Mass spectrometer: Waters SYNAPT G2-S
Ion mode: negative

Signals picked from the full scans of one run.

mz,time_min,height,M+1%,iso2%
609.364,7.48,3.2e2,-,-
319.153,7.53,5.1e2,-,-
371.205,7.53,4.9e2,-,-
235.171,7.53,3.3e2,-,-
471.293,7.53,3.2e2,-,-
535.249,7.61,1.6e3,-,-
269.175,7.61,7.5e2,-,-
361.222,7.61,7.2e2,-,-
471.260,7.61,6.1e2,-,-
473.272,7.67,1.3e3,-,-
469.280,7.67,1.1e3,-,-
277.142,7.67,9.0e2,-,-
183.013,7.67,3.0e2,-,-
179.055,7.67,2.4e2,-,-
104.954,7.67,1.9e2,-,-
223.134,7.73,1.5e3,-,-
225.067,7.73,7.4e2,-,-
417.242,7.73,4.0e2,-,-
361.163,7.73,3.2e2,-,-
333.206,7.73,2.5e2,-,-
221.154,7.73,2.1e2,-,-
279.613,7.81,1.3e3,47,-
379.211,7.81,9.5e2,-,-
223.169,7.81,3.4e2,-,-
184.917,7.81,1.8e2,-,-
475.289,7.81,1.7e2,-,-
433.278,7.87,1.0e3,-,-
441.252,7.87,9.8e2,-,-
600.225,7.87,4.4e2,44,-
243.196,7.87,4.2e2,-,-
196.904,7.87,2.8e2,-,-
431.262,7.95,8.7e2,-,-
399.230,7.95,4.2e2,-,-
102.949,7.95,4.0e2,-,-
290.118,7.95,2.8e2,-,-
199.851,7.95,2.4e2,-,-
452.920,8.00,5.0e2,-,-
342.872,8.00,3.8e2,-,-
271.190,8.00,3.3e2,-,-
410.859,8.00,1.9e2,-,-
381.226,8.08,1.3e3,-,-
485.277,8.08,9.0e2,-,-
192.929,8.08,4.8e2,-,-
326.901,8.08,2.3e2,-,-
148.918,8.08,1.9e2,-,-
395.245,8.14,4.3e2,-,-
176.895,8.14,3.9e2,-,-
520.911,8.14,2.8e2,-,-
157.012,8.14,2.1e2,-,-
442.894,8.20,1.1e2,-,-
529.301,8.28,5.7e2,-,-
266.150,8.28,5.6e2,-,-
321.208,8.28,4.1e2,-,-
216.853,8.28,3.1e2,-,-
343.247,8.33,9.5e2,-,-
327.184,8.33,3.8e2,-,-
191.020,8.33,2.6e2,-,-
229.180,8.33,1.8e2,-,-
271.064,8.41,8.4e2,-,-
333.133,8.41,2.0e2,-,-
473.281,8.47,8.1e2,-,-
271.226,8.47,5.3e2,-,-
250.841,8.47,2.2e2,-,-
421.224,8.47,1.8e2,-,-
367.215,8.55,4.4e2,-,-
148.900,8.55,1.6e2,-,-
150.915,8.61,4.6e2,-,-
349.204,8.61,3.2e2,-,-
174.864,8.61,3.0e2,-,-
410.862,8.61,2.7e2,-,-
311.168,8.66,1.0e3,-,-
309.173,8.66,4.7e2,-,-
166.910,8.66,2.0e2,-,-
588.890,8.74,3.2e2,-,-
343.247,8.80,1.4e3,-,-
240.910,8.80,3.9e2,-,-
358.843,8.88,1.8e2,-,-
269.212,8.94,8.3e2,-,-
396.887,8.94,4.2e2,-,-
271.227,9.02,1.1e3,-,-
439.271,9.07,3.7e2,-,-
411.238,9.07,3.2e2,-,-
194.924,9.07,1.9e2,-,-
264.160,9.13,1.0e3,-,-
255.195,9.13,5.5e2,-,-
396.891,9.13,5.4e2,-,-
415.267,9.13,2.4e2,-,-
407.185,9.21,5.7e2,-,-
283.227,9.21,5.2e2,-,-
183.014,9.21,3.0e2,-,-
398.886,9.21,1.8e2,-,-
353.197,9.27,4.1e2,-,-
365.233,9.27,3.8e2,-,-
187.097,9.27,3.5e2,-,-
313.109,9.27,3.2e2,-,-
260.915,9.27,2.9e2,-,-
325.237,9.27,2.5e2,-,-
184.877,9.27,2.5e2,-,-
307.192,9.35,1.3e3,24,-
311.201,9.35,1.1e3,-,-
258.916,9.35,7.7e2,-,-
187.006,9.35,7.0e2,-,-
257.211,9.35,6.4e2,-,-
328.903,9.35,5.8e2,-,-
530.862,9.35,2.5e2,-,-
840.707,9.35,2.3e2,-,-
398.870,9.35,1.9e2,-,-
285.242,9.41,6.0e2,-,-
294.829,9.41,5.1e2,-,-
614.823,9.41,3.7e2,-,-
477.193,9.41,2.6e2,-,-
312.172,9.41,2.4e2,-,-
421.225,9.41,2.4e2,-,-
307.194,9.49,1.2e3,27,-
394.889,9.49,7.3e2,-,-
510.879,9.49,7.0e2,-,-
264.855,9.49,5.8e2,-,-
682.807,9.49,4.7e2,-,-
195.906,9.49,4.2e2,-,-
730.726,9.49,3.0e2,-,-
311.258,9.49,3.0e2,-,-
828.686,9.49,2.8e2,-,-
836.685,9.49,2.7e2,-,-
254.926,9.49,2.5e2,-,-
128.036,9.49,2.3e2,-,-
165.041,9.49,2.1e2,-,-
377.271,9.54,8.6e2,30,-
154.947,9.54,5.8e2,-,-
146.938,9.54,5.7e2,-,-
478.846,9.54,5.4e2,-,-
714.751,9.54,4.8e2,-,-
296.889,9.54,3.3e2,-,-
750.798,9.54,3.0e2,-,-
596.835,9.54,2.6e2,-,-
626.781,9.54,2.6e2,-,-
842.781,9.54,2.4e2,-,-
351.214,9.54,2.1e2,-,-
327.126,9.60,1.0e3,-,-
588.894,9.60,9.4e2,-,-
216.853,9.60,9.2e2,-,-
327.253,9.60,7.4e2,-,-
114.934,9.60,7.0e2,-,-
177.903,9.60,5.3e2,-,-
630.793,9.60,3.6e2,-,-
179.055,9.60,3.5e2,-,-
181.991,9.60,3.5e2,-,-
176.895,9.60,3.5e2,-,-
780.729,9.60,3.0e2,-,-
824.720,9.60,3.0e2,-,-
360.973,9.60,3.0e2,-,-
416.803,9.60,2.9e2,-,-
538.878,9.60,2.6e2,-,-
228.903,9.60,2.4e2,-,-
814.781,9.60,2.3e2,-,-
159.892,9.60,2.3e2,-,-
196.903,9.60,2.3e2,-,-
468.818,9.60,2.2e2,-,-
118.927,9.68,7.8e2,-,-
326.902,9.68,6.9e2,-,-
290.859,9.68,5.6e2,-,-
562.806,9.68,5.1e2,-,-
184.916,9.68,4.6e2,-,-
272.882,9.68,4.3e2,-,-
782.740,9.68,4.3e2,-,-
814.689,9.68,4.2e2,-,-
146.923,9.68,3.8e2,-,-
546.832,9.68,3.5e2,-,-
332.842,9.68,3.3e2,-,-
307.157,9.68,3.3e2,-,-
275.886,9.68,3.0e2,-,-
528.851,9.68,3.0e2,-,-
254.905,9.68,2.9e2,-,-
138.910,9.68,2.4e2,-,-
840.696,9.68,2.4e2,-,-
512.875,9.68,2.2e2,-,-
738.753,9.68,2.2e2,-,-
405.191,9.68,1.9e2,-,-
238.835,9.74,1.4e3,-,-
410.860,9.74,9.3e2,-,-
256.846,9.74,6.7e2,-,-
416.881,9.74,6.5e2,-,-
104.954,9.74,6.2e2,-,-
300.809,9.74,4.2e2,-,-
720.780,9.74,4.0e2,-,-
578.778,9.74,3.9e2,-,-
662.739,9.74,3.9e2,-,-
656.881,9.74,3.6e2,-,-
698.783,9.74,3.6e2,-,-
646.853,9.74,3.6e2,-,-
834.754,9.74,3.5e2,-,-
778.731,9.74,3.3e2,-,-
292.987,9.74,2.4e2,-,-
392.877,9.74,2.4e2,-,-
400.832,9.74,2.1e2,-,-
431.191,9.82,1.6e3,46,-
190.928,9.82,8.5e2,-,-
672.855,9.82,7.6e2,-,-
358.844,9.82,7.6e2,-,-
798.710,9.82,5.6e2,-,-
808.827,9.82,4.4e2,-,-
